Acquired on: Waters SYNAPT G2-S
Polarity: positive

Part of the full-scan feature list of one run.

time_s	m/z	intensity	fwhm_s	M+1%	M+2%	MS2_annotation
73	239.101	8.5e3	16	-	-
73	185.067	2.9e3	13	-	-
78	247.129	7.9e3	15	-	-
78	151.062	6.2e3	15	-	-
78	136.932	3.4e3	48	-	-
78	260.059	2.6e3	15	-	-
78	300.108	2.4e3	20	-	-
78	199.108	2.4e3	20	-	-
78	268.104	1.9e3	15	-	-
78	136.062	1.8e3	15	-	-
78	229.032	1.7e3	20	-	-
78	325.054	1.7e3	31	-	-
81	153.066	7.1e4	12	8	-	C7H9N2O2+
81	174.124	6.8e4	20	8	-
81	326.087	2.0e4	16	-	-	C14H16NO8+
81	136.040	8.3e3	16	-	-
81	150.056	4.7e3	24	-	-
81	348.070	3.2e3	16	-	-
81	367.063	2.9e3	20	-	-
81	154.051	2.8e3	20	-	-
81	261.099	2.7e3	20	-	-
81	175.049	2.1e3	16	-	-
81	110.061	1.8e3	16	-	-
81	104.071	1.7e3	16	-	-
81	185.093	1.7e3	20	-	-
85	173.079	1.5e4	20	9	-
85	144.066	1.4e4	15	-	-
85	218.081	3.4e3	15	-	-
90	276.145	2.0e4	16	-	-
90	182.068	1.3e4	16	-	-
90	343.063	1.2e4	16	-	-
90	239.101	1.1e4	16	-	-
90	257.113	7.2e3	16	-	-
90	181.050	6.9e3	13	-	-
90	149.023	3.4e3	16	-	-
90	166.050	3.3e3	16	-	-
90	184.060	3.1e3	15	-	-
90	112.076	1.9e3	16	-	-
93	203.082	2.0e4	16	-	-	C11H11N2O2+
93	260.150	1.8e4	16	-	-
93	221.092	1.1e4	16	-	-
93	407.116	1.0e4	25	16	-
93	175.087	8.9e3	16	-	-
93	218.139	7.9e3	16	-	-
93	130.066	5.0e3	16	-	-
93	251.137	4.8e3	13	-	-
93	157.077	4.6e3	28	-	-
93	158.061	4.1e3	21	-	-
93	139.051	3.3e3	12	-	-
98	183.052	9.4e4	12	-	-
98	187.058	7.9e3	12	-	-
98	155.056	6.7e3	20	-	-
98	227.126	3.2e3	20	-	-
101	167.057	1.7e5	16	7	-
101	262.165	8.3e4	16	-	-
101	154.050	2.8e4	16	-	-
101	223.106	1.2e4	25	-	-
101	180.103	5.9e3	16	-	-
101	110.036	5.7e3	16	-	-
101	125.024	5.7e3	16	-	-
101	150.092	5.1e3	16	-	-
101	226.070	2.7e3	20	-	-
101	126.056	2.7e3	20	-	-
101	153.041	2.6e3	25	-	-
106	290.160	1.0e5	12	14	-
106	120.081	3.6e4	15	8	-	C8H10N+
106	247.129	2.9e4	32	-	-
106	118.087	1.4e4	15	-	-
106	227.103	1.0e4	12	-	-
106	303.096	9.3e3	20	-	-
106	136.063	8.2e3	20	-	-
106	116.071	6.4e3	32	-	-
106	204.087	6.3e3	15	-	-
106	195.112	5.4e3	20	-	-
106	211.108	4.9e3	29	-	-
106	103.055	4.8e3	24	-	-
106	169.098	4.7e3	25	-	-
106	151.061	4.2e3	24	-	-
106	269.112	4.1e3	20	-	-
106	251.101	3.4e3	32	-	-
106	178.123	3.4e3	20	-	-
106	127.039	3.1e3	20	-	-
106	202.086	2.6e3	20	-	-
106	167.072	2.3e3	53	-	-
110	181.073	2.4e5	20	15	-
110	231.084	9.9e4	17	-	-
110	217.105	8.3e4	17	-	-
110	302.160	5.4e4	12	-	-
110	256.118	1.7e4	12	-	-
110	185.103	1.5e4	12	-	-
110	184.097	8.3e3	17	-	-
110	137.046	6.3e3	20	-	-
110	170.081	6.1e3	12	-	-
110	311.072	4.2e3	20	-	-
110	213.075	4.0e3	20	-	-
110	339.095	2.9e3	24	-	-
110	224.091	2.8e3	17	-	-
110	196.097	2.7e3	20	-	-
110	209.092	2.7e3	17	-	-
110	210.113	2.6e3	25	-	-
110	201.075	2.6e3	25	-	-
110	125.071	2.4e3	15	-	-
110	204.066	2.2e3	45	-	-
110	178.087	2.1e3	20	-	-
110	152.071	2.0e3	44	-	-
110	241.069	1.8e3	17	-	-
110	222.113	1.8e3	12	-	-
110	164.071	1.7e3	49	-	-
110	220.061	1.7e3	28	-	-
110	140.070	1.7e3	43	-	-
113	197.067	3.7e5	12	-	-
113	327.069	2.2e4	12	-	-
113	171.064	1.7e4	12	-	-
113	223.096	1.7e4	16	-	-
113	240.123	1.3e4	20	-	-
113	302.196	1.1e4	17	-	-
113	401.141	8.7e3	12	-	-
113	213.124	8.3e3	16	-	-
113	255.134	7.6e3	24	-	-
113	194.118	7.0e3	16	-	-
113	255.085	6.9e3	16	-	-
113	129.055	6.5e3	20	-	-
113	192.102	6.3e3	12	-	-
113	165.055	4.4e3	16	-	-
113	253.117	3.6e3	20	-	-
113	107.050	3.6e3	20	-	-
113	159.030	3.5e3	20	-	-
113	254.102	3.4e3	34	-	-
113	205.087	3.3e3	25	-	-
113	369.081	2.7e3	20	-	-
113	194.081	2.4e3	29	-	-
113	135.044	2.4e3	34	-	-
113	208.097	2.4e3	29	-	-
113	218.082	2.0e3	20	-	-
113	299.110	1.9e3	20	-	-
113	295.126	1.7e3	24	-	-
113	234.076	1.7e3	32	-	-
113	351.069	1.7e3	25	-	-
118	275.111	1.5e6	13	-	-
118	188.071	3.6e5	17	-	-
118	121.029	1.7e5	17	-	-
118	146.061	1.6e5	17	-	-
118	144.081	4.9e4	20	-	-
118	205.097	4.6e4	20	-	-
118	118.066	4.6e4	17	-	-
118	380.095	2.3e4	29	-	-
118	399.125	1.9e4	25	-	-
118	132.045	1.9e4	12	-	-
118	153.055	1.2e4	17	-	-
118	134.061	1.1e4	17	-	-
118	201.124	1.1e4	12	-	-
118	143.073	1.1e4	13	-	-
118	283.128	1.0e4	20	-	-
118	139.040	7.7e3	17	-	-
118	253.128	6.7e3	22	-	-
118	197.093	6.0e3	29	-	-
118	137.060	5.9e3	32	-	-
118	115.055	5.7e3	20	-	-
118	195.065	4.4e3	37	-	-
118	245.100	4.3e3	28	-	-
118	111.045	4.1e3	25	-	-
118	160.076	3.9e3	37	-	-
118	238.107	3.8e3	20	-	-
118	125.060	3.7e3	17	-	-
118	281.100	3.5e3	22	-	-
118	198.113	3.3e3	25	-	-
118	155.071	3.2e3	29	-	-
118	229.119	3.1e3	20	-	-
118	117.071	2.5e3	24	-	-
118	138.092	2.5e3	29	-	-
118	212.091	2.2e3	29	-	-
118	176.071	2.2e3	28	-	-
118	215.089	1.8e3	37	-	-
122	319.137	1.6e6	20	-	-
122	333.116	7.0e5	17	-	-
122	337.053	1.4e5	17	-	-
122	162.055	5.9e4	12	-	-
122	151.039	3.4e4	13	-	-
122	163.040	2.5e4	17	-	-
122	385.147	2.0e4	29	19	-
122	199.021	1.3e4	17	-	-
122	195.123	7.3e3	17	-	-
122	350.089	7.0e3	29	-	-
122	147.044	4.1e3	22	-	-
122	325.126	3.8e3	29	-	-
122	190.087	2.4e3	34	-	-
122	409.110	2.3e3	24	-	-
122	183.113	2.1e3	29	-	-
126	133.087	1.8e5	17	6	-
126	177.113	8.5e4	29	8	-
126	183.078	5.4e4	22	-	-
126	221.139	2.2e4	25	-	-
126	239.149	1.9e4	12	-	-
126	166.087	1.5e4	12	-	-
126	193.049	3.9e3	44	-	-
126	327.141	3.6e3	17	-	-
126	403.158	2.3e3	34	-	-
126	425.141	2.2e3	17	-	-
126	252.086	2.2e3	34	-	-
130	377.142	4.1e6	12	-	-
130	363.163	3.6e5	13	-	-
130	197.129	2.7e4	13	-	-
130	341.180	2.3e4	20	-	-
130	147.065	2.3e4	20	-	-
130	342.188	8.8e3	12	-	-
130	395.094	8.0e3	25	-	-
130	163.097	5.3e3	29	-	-
130	341.085	5.2e3	17	-	-
130	179.071	5.0e3	17	-	-
130	381.116	3.5e3	46	-	-
130	355.100	2.5e3	49	-	-
130	181.086	2.1e3	54	-	-
130	189.091	1.9e3	46	-	-
135	407.189	2.0e6	24	-	-
135	385.207	3.9e5	16	-	-
135	103.040	4.5e4	12	-	-
135	393.209	4.4e4	12	16	-
135	235.118	2.8e4	17	-	-
135	191.092	2.6e4	12	-	-
135	134.061	2.3e4	16	-	-
135	177.055	1.7e4	16	-	-
135	263.103	1.5e4	20	-	-
135	323.170	1.3e4	16	-	-
135	207.123	7.1e3	32	-	-
135	131.071	5.9e3	32	-	-
135	295.175	4.8e3	24	-	-
135	149.060	3.8e3	36	-	-
135	207.065	3.6e3	24	-	-
135	259.101	2.7e3	29	-	-
135	443.150	2.6e3	24	-	-
135	174.055	2.6e3	25	-	-
135	429.172	2.4e3	29	-	-
135	379.099	2.4e3	25	-	-
135	219.063	2.1e3	24	-	-
138	130.051	8.7e5	12	4	-
138	265.118	5.5e5	12	-	-
138	118.066	1.4e5	12	8	-
138	136.076	1.2e5	17	-	-
138	247.108	8.8e4	24	-	-
138	147.077	5.8e4	25	-	-
138	105.034	3.6e4	12	-	-
138	371.228	2.1e4	17	18	-
138	344.207	2.0e4	25	-	-
138	300.180	1.1e4	41	-	-
138	309.191	9.5e3	32	-	-
138	145.029	8.9e3	12	-	-
138	123.045	7.9e3	20	-	-
142	467.188	2.5e5	29	-	-
142	340.175	1.4e4	12	-	-
142	283.115	1.0e4	12	-	-
142	225.124	4.1e3	17	-	-
142	205.091	3.9e3	20	-	-
147	337.053	1.4e4	16	-	-
147	425.178	9.0e3	17	29	-
147	139.076	4.9e3	29	-	-
147	223.095	4.1e3	17	-	-
147	326.196	4.1e3	37	-	-
147	397.110	3.4e3	29	-	-
147	191.144	3.0e3	17	-	-
147	249.146	2.0e3	17	-	-
147	165.091	1.9e3	65	-	-
150	292.158	1.1e5	13	-	-
150	343.137	8.2e3	32	-	-
150	391.100	5.4e3	17	-	-
150	239.089	4.0e3	24	-	-
150	269.136	3.4e3	17	-	-
150	353.084	2.0e3	17	-	-
150	316.212	1.9e3	37	-	-
155	225.110	6.8e4	17	-	-
155	302.196	1.4e4	17	-	-
155	149.097	6.4e3	17	-	-
155	342.191	3.3e3	24	-	-
155	167.107	3.0e3	41	-	-
155	247.094	2.2e3	25	-	-
155	107.086	2.1e3	58	-	-
155	205.050	1.7e3	12	-	-
159	374.085	6.9e4	17	15	-
159	211.145	2.7e4	29	-	-
159	130.066	2.6e4	25	-	-
159	369.152	1.6e4	20	-	-
159	334.092	1.5e4	17	-	-
159	241.105	1.2e4	22	-	-
159	176.071	4.0e3	20	-	-
159	333.137	3.9e3	20	-	-
159	387.126	2.2e3	17	-	-
164	235.169	4.2e4	12	-	-
164	451.194	1.4e4	12	-	-
164	237.074	1.4e4	16	-	-
164	177.128	1.2e4	20	-	-
164	330.228	1.1e4	16	18	-
164	253.180	4.3e3	17	-	-
164	207.138	2.9e3	20	-	-
164	365.121	2.5e3	29	-	-
164	105.070	2.0e3	53	-	-
164	119.086	1.8e3	86	-	-
167	199.022	1.2e4	17	-	-
167	383.131	7.8e3	29	19	-
167	109.065	6.5e3	20	-	-
167	328.212	6.5e3	20	28	-
167	317.121	4.1e3	29	-	-
167	207.101	2.3e3	24	-	-
167	193.086	2.3e3	20	-	-
171	121.029	1.3e6	15	-	-
171	139.040	3.6e4	20	-	-
171	153.055	2.4e4	15	-	-
171	134.061	2.0e4	32	-	-
171	267.121	1.2e4	20	-	-
171	265.105	1.1e4	25	-	-
171	307.115	6.5e3	25	-	-
171	309.131	5.1e3	15	-	-
171	191.070	3.9e3	32	-	-
171	285.131	3.7e3	20	-	-
171	249.112	3.3e3	49	-	-
171	421.147	2.9e3	29	-	-
171	295.152	2.8e3	29	-	-
171	373.146	2.6e3	33	-	-
171	293.137	2.4e3	24	-	-
176	344.206	5.1e4	17	18	-
176	130.050	1.1e4	17	-	-
176	137.060	7.3e3	20	-	-
176	427.193	7.0e3	24	-	-
176	397.109	5.2e3	15	-	-
176	221.079	4.8e3	17	-	-
176	175.149	3.4e3	20	-	-
176	133.102	3.0e3	29	-	-
176	471.220	2.6e3	42	30	-
176	501.099	2.4e3	21	-	-
176	111.081	2.2e3	25	-	-
176	265.119	2.1e3	40	-	-
176	209.080	1.9e3	74	-	-
176	219.102	1.8e3	29	-	-
179	399.126	1.3e4	17	-	-
179	239.089	7.4e3	17	-	-
179	223.095	6.0e3	20	-	-
179	217.159	5.2e3	29	-	-
179	359.131	3.8e3	20	-	-
179	437.236	3.4e3	17	-	-
184	235.169	4.5e3	17	-	-
184	151.076	4.1e3	17	-	-
184	361.146	3.3e3	24	-	-
187	241.104	3.5e3	24	-	-
187	191.107	3.1e3	17	-	-
192	291.131	9.9e3	12	-	-
192	463.157	6.8e3	28	-	-
192	269.150	6.5e3	12	-	-
192	343.136	3.6e3	15	-	-
192	107.050	3.4e3	15	-	-
192	365.121	3.3e3	23	-	-
192	247.132	2.7e3	28	-	-
192	229.121	2.6e3	28	-	-
192	140.069	1.9e3	76	-	-
196	393.079	5.1e4	12	-	-
196	387.162	1.2e4	20	15	-
196	130.066	4.6e3	20	-	-
196	525.288	4.5e3	16	-	-
196	149.024	4.0e3	25	-	-
196	311.148	3.5e3	20	-	-
196	118.066	3.4e3	16	-	-
196	273.167	3.3e3	20	-	-
196	293.138	3.1e3	16	16	-
196	253.105	1.8e3	16	-	-
199	345.152	4.3e4	15	-	-
199	483.146	6.5e3	28	-	-
199	287.146	3.9e3	15	-	-
199	229.141	2.0e3	23	-	-
199	473.200	1.9e3	25	-	-
199	125.987	1.7e3	200	-	-
204	385.147	6.3e3	16	20	-
204	409.146	2.1e3	25	-	-
207	221.079	4.4e4	21	-	-
207	181.086	3.8e4	25	-	-
207	346.223	3.2e4	16	-	-
207	135.081	2.0e4	16	-	-
207	237.044	1.3e4	28	-	-
207	411.197	1.1e4	12	-	-
207	163.076	7.1e3	25	-	-
207	235.169	3.8e3	16	-	-
207	117.071	2.9e3	16	-	-
207	107.086	2.6e3	28	-	-
207	253.179	2.3e3	28	-	-
207	309.131	2.0e3	23	-	-
207	479.245	1.8e3	25	-	-
212	332.243	2.8e3	36	-	-
212	129.067	2.2e3	21	-	-
216	115.055	6.3e3	16	-	-
216	462.233	4.6e3	23	35	-
216	367.137	3.2e3	20	-	-
216	316.212	2.4e3	16	-	-
216	359.131	1.7e3	16	-	-
220	369.152	5.4e4	20	16	-
220	193.063	6.9e3	36	-	-
220	311.148	5.3e3	20	-	-
220	302.196	5.2e3	20	-	-
220	304.158	5.0e3	20	-	-
220	267.121	4.7e3	15	-	-
220	407.168	3.4e3	20	-	-
220	391.134	3.4e3	32	-	-
220	135.118	2.1e3	15	-	-
220	484.150	2.0e3	28	-	-
220	209.117	2.0e3	15	-	-
